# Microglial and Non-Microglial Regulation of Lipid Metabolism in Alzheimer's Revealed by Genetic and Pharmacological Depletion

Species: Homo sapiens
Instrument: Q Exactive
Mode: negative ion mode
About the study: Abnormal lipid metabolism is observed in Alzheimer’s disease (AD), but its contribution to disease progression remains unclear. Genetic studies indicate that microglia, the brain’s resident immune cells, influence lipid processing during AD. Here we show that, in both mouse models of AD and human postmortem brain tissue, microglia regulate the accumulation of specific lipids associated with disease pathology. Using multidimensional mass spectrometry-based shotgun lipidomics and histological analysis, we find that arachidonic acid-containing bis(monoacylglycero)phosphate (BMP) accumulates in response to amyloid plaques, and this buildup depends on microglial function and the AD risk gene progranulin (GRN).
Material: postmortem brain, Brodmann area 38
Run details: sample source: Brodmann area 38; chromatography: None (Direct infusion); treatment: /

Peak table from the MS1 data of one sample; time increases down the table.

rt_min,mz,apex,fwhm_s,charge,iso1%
3.28,867.515,6.5e4,7,-,-
3.28,673.388,6.3e4,10,-,-
3.28,791.549,6.3e4,4,-,-
3.28,886.600,6.2e4,9,-,-
3.28,779.571,6.2e4,8,-,-
3.28,586.491,6.1e4,4,1,59
3.28,674.361,5.6e4,6,-,-
3.28,744.548,5.4e4,8,-,-
3.28,722.507,5.0e4,8,-,-
3.28,872.833,5.0e4,9,-,-
3.28,968.935,5.0e4,12,-,-
3.28,914.494,4.9e4,8,-,-
3.28,830.527,4.9e4,32,-,-
3.28,634.942,4.8e4,7,-,-
3.28,710.368,4.8e4,17,-,-
3.28,552.267,4.7e4,12,-,-
3.28,889.553,4.5e4,10,-,-
3.28,930.490,4.4e4,8,-,-
3.28,851.555,4.4e4,6,-,-
3.28,650.061,4.3e4,8,-,-
3.28,732.475,4.3e4,9,-,-
3.28,932.468,4.3e4,4,-,-
3.28,781.528,4.2e4,7,-,-
3.28,582.277,4.2e4,33,-,-
3.28,567.530,4.1e4,8,-,-
3.28,876.423,4.1e4,7,2,146
3.28,826.509,4.1e4,4,-,-
3.28,607.380,4.0e4,14,-,-
3.28,602.017,3.9e4,17,-,-
3.28,843.587,3.9e4,17,-,-
3.28,588.325,3.9e4,6,-,-
3.28,943.795,3.9e4,5,-,-
3.28,901.537,3.7e4,11,-,-
3.28,623.292,3.6e4,6,-,-
3.28,794.942,3.6e4,11,-,-
3.28,603.507,3.6e4,9,-,-
3.28,571.285,3.6e4,7,-,-
3.28,788.967,3.5e4,13,-,-
3.28,691.314,3.5e4,6,-,-
3.28,792.509,3.4e4,13,-,-
3.28,649.402,3.3e4,6,-,-
3.28,856.922,3.2e4,7,-,-
3.28,768.950,2.9e4,3,-,-
3.29,640.341,6.8e4,12,-,-
3.29,790.495,6.5e4,5,-,-
3.29,584.946,6.4e4,7,-,-
3.29,792.547,6.3e4,6,-,-
3.29,680.951,6.2e4,9,-,-
3.29,804.548,6.0e4,5,-,-
3.29,658.944,5.8e4,20,-,-
3.29,624.948,5.7e4,9,-,-
3.29,580.958,5.7e4,10,-,-
3.29,751.521,5.5e4,8,-,-
3.29,949.520,5.3e4,11,-,-
3.29,803.556,5.1e4,10,-,-
3.29,868.942,5.1e4,19,-,-
3.29,797.542,4.9e4,5,-,-
3.29,754.532,4.4e4,8,-,-
3.29,603.123,4.4e4,11,-,-
3.29,841.494,4.2e4,8,-,-
3.29,688.292,3.7e4,13,-,-
3.29,700.933,3.7e4,7,-,-
3.29,833.349,3.3e4,6,-,-
3.29,644.835,3.2e4,5,-,-
3.29,665.434,3.2e4,9,-,-
3.30,676.942,6.6e4,8,-,-
3.30,766.509,6.5e4,7,-,-
3.30,871.526,5.7e4,11,-,-
3.30,634.331,5.6e4,19,-,-
3.30,820.542,5.5e4,18,-,-
3.30,620.915,5.4e4,13,-,-
3.30,691.938,5.1e4,9,-,-
3.30,593.445,4.8e4,9,-,-
3.30,758.928,4.7e4,12,-,-
3.30,667.938,4.6e4,8,-,-
3.30,772.520,3.9e4,9,-,-
3.30,990.915,3.8e4,5,-,-
3.30,793.495,3.8e4,8,-,-
3.30,822.572,3.4e4,5,-,-
3.30,804.947,3.2e4,4,-,-
3.31,617.941,5.6e4,8,-,-
3.31,776.429,5.5e4,9,-,-
3.31,774.930,3.5e4,7,-,-
3.31,959.917,3.4e4,5,-,-
3.32,575.941,5.9e4,8,-,-
3.32,793.431,5.1e4,9,-,-
3.32,991.909,5.0e4,10,-,-
3.32,591.945,4.9e4,12,-,-
3.32,874.923,3.9e4,6,-,-
3.32,682.584,3.4e4,10,-,-
3.32,739.375,3.3e4,7,-,-
3.32,770.945,2.9e4,5,-,-
3.33,641.942,6.8e4,10,-,-
3.33,742.532,6.6e4,8,-,-
3.33,690.939,6.4e4,13,-,-
3.33,610.446,5.0e4,12,-,-
3.33,843.427,4.5e4,15,-,-
3.33,776.517,4.4e4,6,-,-
3.33,882.504,3.5e4,5,-,-
3.34,693.439,6.8e4,11,-,-
3.34,807.529,6.7e4,10,-,-
3.34,741.935,6.5e4,7,-,-
3.34,776.935,6.3e4,18,-,-
3.34,720.512,5.7e4,10,-,-
3.34,717.934,5.4e4,10,-,-
3.34,752.842,5.3e4,16,-,-
3.34,595.910,5.3e4,4,-,-
3.34,560.449,5.3e4,4,-,-
3.34,796.506,5.1e4,3,-,-
3.34,957.780,5.1e4,3,-,-
3.34,790.932,5.0e4,10,-,-
3.34,977.540,4.7e4,3,-,-
3.34,792.548,4.7e4,4,-,-
3.34,699.490,4.5e4,3,-,-
3.34,592.860,4.5e4,4,-,-
3.34,566.948,4.5e4,6,-,-
3.34,834.563,4.2e4,3,-,-
3.34,841.926,4.0e4,15,-,-
3.34,672.875,3.5e4,6,-,-
3.34,909.418,3.4e4,3,-,-
3.34,723.257,3.2e4,9,-,-
3.34,593.403,3.2e4,9,-,-
3.34,620.860,3.1e4,3,-,-
3.34,807.566,2.9e4,5,-,-
3.34,783.494,2.6e4,4,-,-
3.36,645.906,3.4e4,5,-,-
3.36,864.495,2.4e4,3,-,-
3.36,577.450,2.3e4,6,-,-
3.37,780.524,2.4e4,6,-,-
3.42,871.527,4.2e4,2,-,-
3.42,834.488,3.4e4,4,-,-
3.42,560.330,3.1e4,6,-,-
3.42,626.440,2.9e4,3,-,-
3.42,587.497,2.7e4,4,-,-
3.42,976.415,2.6e4,2,-,-
3.42,778.895,2.2e4,4,-,-
3.42,802.951,2.0e4,5,-,-
3.42,696.366,2.0e4,5,-,-
3.43,721.331,3.0e4,15,-,-
3.43,853.838,2.7e4,4,-,-
3.43,844.555,2.3e4,4,-,-
3.43,800.516,2.2e4,4,-,-
3.43,682.584,2.1e4,3,-,-
3.43,756.930,2.0e4,4,-,-
3.43,850.922,1.9e4,5,-,-
3.43,768.950,1.6e4,3,-,-
3.44,907.526,3.1e4,7,-,-
3.44,956.915,2.5e4,4,-,-
3.44,665.433,2.1e4,3,-,-
3.44,840.525,2.1e4,4,-,-
3.45,575.165,3.3e4,4,-,-
3.45,708.931,2.9e4,4,-,-
3.47,688.388,3.1e4,4,-,-
3.49,641.942,6.6e4,14,-,-
3.49,574.310,6.3e4,16,-,-
3.49,859.926,5.2e4,11,-,-
3.49,941.915,4.8e4,15,-,-
3.49,708.941,4.7e4,9,-,-
3.49,767.931,4.0e4,17,-,-
3.49,609.448,3.2e4,10,-,-
3.49,595.910,2.4e4,10,-,-
3.50,765.561,6.8e4,6,-,-
3.50,996.555,6.6e4,9,-,-
3.50,920.642,6.1e4,10,-,-
3.50,702.509,5.2e4,12,-,-
3.50,823.525,5.2e4,11,-,-
3.50,710.463,4.8e4,14,-,-
3.50,841.926,4.5e4,6,-,-
3.50,912.560,4.2e4,14,-,-
3.50,760.436,4.1e4,5,-,-
3.50,856.503,4.1e4,10,-,-
3.50,588.325,3.1e4,6,-,-
3.50,826.547,3.1e4,4,-,-
3.50,794.943,2.7e4,10,-,-
3.50,714.392,2.5e4,4,-,-
3.50,821.546,2.4e4,7,-,-
3.50,696.474,2.4e4,5,-,-
3.51,741.377,6.5e4,13,-,-
3.51,726.434,5.0e4,9,-,-
3.51,865.570,4.6e4,14,-,-
3.51,855.494,4.2e4,14,-,-
3.51,991.519,4.1e4,5,-,-
3.51,565.515,4.0e4,9,-,-
3.51,674.479,3.9e4,12,-,-
3.51,934.934,3.8e4,16,-,-
3.51,850.923,3.6e4,4,-,-
3.51,853.839,3.6e4,3,-,-
3.51,864.495,3.5e4,5,-,-
3.51,793.551,3.4e4,17,-,-
3.51,786.558,3.3e4,8,-,-
3.51,788.969,2.8e4,6,-,-
3.51,762.996,2.8e4,7,-,-
3.51,772.391,2.6e4,6,-,-
3.52,567.945,6.3e4,12,-,-
3.52,575.941,5.8e4,14,3,89
3.52,710.440,5.0e4,11,2,66
3.52,684.938,4.9e4,13,-,-
3.52,606.874,4.7e4,14,-,-
3.52,874.923,4.6e4,13,-,-
3.52,678.902,4.4e4,4,-,-
3.52,758.936,4.3e4,9,-,-
3.52,909.418,4.3e4,7,-,-
3.52,681.467,4.1e4,10,-,-
3.52,699.471,4.1e4,7,2,109
3.52,723.257,3.9e4,9,-,-
3.52,908.633,3.8e4,3,-,-
3.52,930.490,3.5e4,21,-,-
3.52,682.584,3.4e4,6,-,-
3.52,826.510,3.4e4,5,-,-
3.52,577.450,3.3e4,8,-,-
3.52,861.886,2.4e4,4,-,-
3.52,878.595,4.4e4,11,-,-
3.52,676.436,4.3e4,7,-,-
3.52,620.860,3.5e4,11,-,-
3.53,886.599,6.7e4,7,-,-
3.53,575.952,6.6e4,6,3,78
3.53,580.269,6.6e4,7,-,-
3.53,916.844,6.6e4,11,-,-
3.53,917.650,6.5e4,10,-,-
3.53,835.580,6.4e4,7,-,-
3.53,603.123,6.3e4,4,-,-
3.53,617.941,6.3e4,14,-,-
3.53,603.317,6.2e4,19,-,-
3.53,586.491,6.1e4,7,-,-
3.53,790.932,6.1e4,11,-,-
3.53,628.538,6.1e4,6,-,-
3.53,551.185,6.0e4,11,-,-
3.53,605.868,5.9e4,9,-,-
3.53,720.512,5.8e4,10,-,-
3.53,892.525,5.6e4,6,-,-
3.53,700.934,5.5e4,6,-,-
3.53,826.427,5.4e4,15,-,-
3.53,779.535,5.3e4,10,-,-
3.53,878.490,5.2e4,10,-,-
3.53,843.587,5.2e4,14,-,-
3.53,744.511,5.2e4,7,-,-
3.53,780.944,5.1e4,6,-,-
3.53,792.510,5.1e4,10,-,-
3.53,924.920,5.1e4,8,-,-
3.53,868.943,5.1e4,15,-,-
3.53,957.781,5.1e4,10,1,61
3.53,959.415,5.1e4,10,2,70
3.53,678.459,4.9e4,8,-,-
3.53,721.496,4.9e4,9,-,-
3.53,770.499,4.9e4,7,-,-
3.53,821.849,4.8e4,14,-,-
3.53,926.419,4.8e4,6,-,-
3.53,602.017,4.7e4,7,-,-
3.53,724.939,4.6e4,19,-,-
3.53,759.530,4.5e4,13,-,-
3.53,776.516,4.4e4,12,-,-
3.53,762.514,4.3e4,9,-,-
3.53,914.495,4.2e4,23,-,-
3.53,604.358,4.2e4,7,-,-
3.53,810.555,4.1e4,16,-,-
3.53,628.905,4.0e4,7,-,-
3.53,722.507,4.0e4,17,-,-
3.53,974.913,4.0e4,11,-,-
3.53,603.507,4.0e4,13,-,-
3.53,782.528,4.0e4,10,-,-
3.53,562.259,3.9e4,10,-,-
3.53,580.358,3.8e4,8,-,-
3.53,728.505,3.7e4,8,-,-
3.53,582.278,3.7e4,7,-,-
3.53,800.926,3.6e4,11,-,-
3.53,810.432,3.6e4,8,2,102
3.53,823.560,3.5e4,10,-,-
3.53,766.564,3.5e4,6,-,-
3.53,774.500,3.5e4,5,-,-
3.53,851.555,3.4e4,6,-,-
3.53,567.530,3.2e4,8,-,-
3.53,804.947,3.1e4,6,-,-
3.53,885.587,3.1e4,5,-,-
3.54,722.464,5.3e4,10,-,-
3.54,795.566,5.2e4,16,-,-
3.54,774.931,4.0e4,11,-,-
3.54,556.299,3.7e4,20,-,-
3.55,803.556,4.1e4,13,-,-
3.56,841.570,6.2e4,20,-,-
3.56,887.471,5.9e4,9,-,-
3.56,820.542,5.1e4,12,-,-
3.56,581.509,4.7e4,11,-,-
3.56,762.995,4.0e4,6,-,-
3.56,882.503,3.6e4,6,-,-
3.56,632.324,3.5e4,12,-,-
3.56,688.387,3.3e4,8,-,-
3.56,593.403,3.1e4,13,-,-
3.56,904.645,3.0e4,7,-,-
3.57,771.388,6.0e4,13,-,-
3.57,627.446,3.4e4,13,-,-
3.57,890.924,3.3e4,23,-,-
3.57,571.285,2.8e4,3,-,-
3.57,592.860,2.3e4,5,-,-
3.58,672.875,3.6e4,8,-,-
3.58,734.966,3.3e4,9,-,-
3.58,586.345,3.0e4,16,-,-
3.58,743.435,5.9e4,10,-,-
3.58,717.934,4.1e4,16,-,-
3.58,857.924,1.7e4,4,-,-
3.59,776.429,6.7e4,3,-,-
3.59,991.909,6.1e4,8,-,-
3.59,824.929,5.9e4,10,-,-
3.59,942.800,5.7e4,14,-,-
3.59,590.946,5.4e4,12,-,-
3.59,919.629,5.4e4,10,-,-
3.59,791.549,4.7e4,3,-,-
3.59,841.562,4.4e4,14,-,-
3.59,623.291,4.3e4,5,-,-
3.59,976.921,4.0e4,10,-,-
3.59,785.510,3.9e4,4,-,-
3.59,792.547,3.8e4,5,-,-
3.59,932.468,3.7e4,8,-,-
3.59,678.902,3.7e4,4,-,-
3.59,859.422,3.4e4,6,-,-
3.59,552.267,3.4e4,3,-,-
3.59,834.562,3.3e4,6,-,-
3.59,826.545,3.2e4,6,-,-
3.59,902.945,3.1e4,2,-,-
3.59,802.952,3.0e4,3,-,-
3.59,759.511,2.8e4,3,-,-
3.59,828.892,2.8e4,8,-,-
3.59,808.563,2.6e4,4,-,-
3.59,559.468,2.4e4,5,-,-
3.60,909.922,5.1e4,9,-,-
3.60,943.532,3.8e4,6,-,-
3.60,797.542,3.6e4,15,-,-
3.60,708.931,2.9e4,6,-,-
3.60,586.859,2.5e4,5,-,-
3.60,576.783,2.5e4,5,-,-
3.60,616.357,2.4e4,4,-,-
3.60,900.919,1.9e4,4,-,-
3.62,957.915,2.3e4,4,-,-
3.65,588.325,3.0e4,16,-,-
3.65,782.428,1.9e4,2,-,-
3.66,828.454,2.9e4,16,-,-
3.67,761.487,6.8e4,4,-,-
3.67,876.423,5.4e4,14,-,-
3.67,732.475,3.8e4,12,-,-
3.67,990.916,3.7e4,12,-,-
3.67,577.450,3.3e4,3,-,-
3.67,607.381,2.9e4,2,-,-
3.67,565.514,2.5e4,5,-,-
3.67,700.411,2.3e4,4,-,-
3.67,849.504,2.2e4,7,-,-
3.68,592.358,6.5e4,4,-,-
3.68,559.055,6.5e4,3,-,-
3.68,891.921,5.1e4,19,-,-
3.68,909.418,4.8e4,4,-,-
3.68,740.506,4.3e4,12,-,-
3.68,787.848,4.3e4,4,-,-
3.68,634.331,4.1e4,18,-,-
3.68,800.516,4.0e4,7,-,-
3.68,872.833,3.9e4,8,-,-
3.68,714.996,3.8e4,6,-,-
3.68,745.496,3.7e4,9,-,-
3.68,726.434,3.7e4,15,-,-
3.68,959.414,3.7e4,3,-,-
3.68,625.949,3.6e4,13,-,-
3.68,924.920,3.4e4,8,-,-
3.68,581.366,3.2e4,6,-,-
3.68,791.549,3.0e4,4,-,-
3.68,844.556,2.9e4,8,-,-
3.68,710.368,2.9e4,7,-,-
3.68,552.268,2.9e4,4,-,-
3.68,721.496,2.8e4,6,-,-
3.68,840.525,2.7e4,4,-,-
3.68,575.164,2.6e4,7,-,-
3.68,786.558,2.6e4,7,-,-
3.68,644.834,2.6e4,5,-,-
3.71,699.472,3.1e4,6,-,-
3.72,700.933,3.5e4,3,-,-
3.74,780.524,3.7e4,13,-,-
3.75,584.946,6.8e4,14,-,-
3.75,792.542,6.2e4,4,-,-
3.75,751.521,5.6e4,3,-,-
3.75,817.528,5.6e4,4,-,-
3.75,628.538,5.4e4,10,-,-
3.75,980.559,5.2e4,7,-,-
3.75,600.489,5.1e4,6,-,-
3.75,756.375,4.9e4,3,-,-
3.75,607.380,4.6e4,3,-,-
3.75,991.520,4.6e4,7,-,-
3.75,700.521,4.5e4,22,-,-
3.75,770.945,4.3e4,8,-,-
3.75,844.556,4.1e4,4,-,-
3.75,617.365,3.8e4,6,-,-
3.75,664.342,3.7e4,5,-,-
3.75,691.521,3.6e4,6,-,-
3.75,768.950,3.5e4,6,-,-
3.75,943.531,3.5e4,4,-,-
3.75,609.448,3.4e4,9,-,-
3.75,678.902,3.4e4,12,-,-
3.75,587.366,3.2e4,15,-,-
3.75,874.923,3.1e4,7,-,-
3.75,762.997,3.1e4,4,-,-
3.75,802.952,3.1e4,5,-,-
3.75,665.433,3.0e4,9,-,-
3.75,767.931,2.9e4,6,-,-
3.75,672.875,2.9e4,7,-,-
3.75,795.436,2.8e4,7,-,-
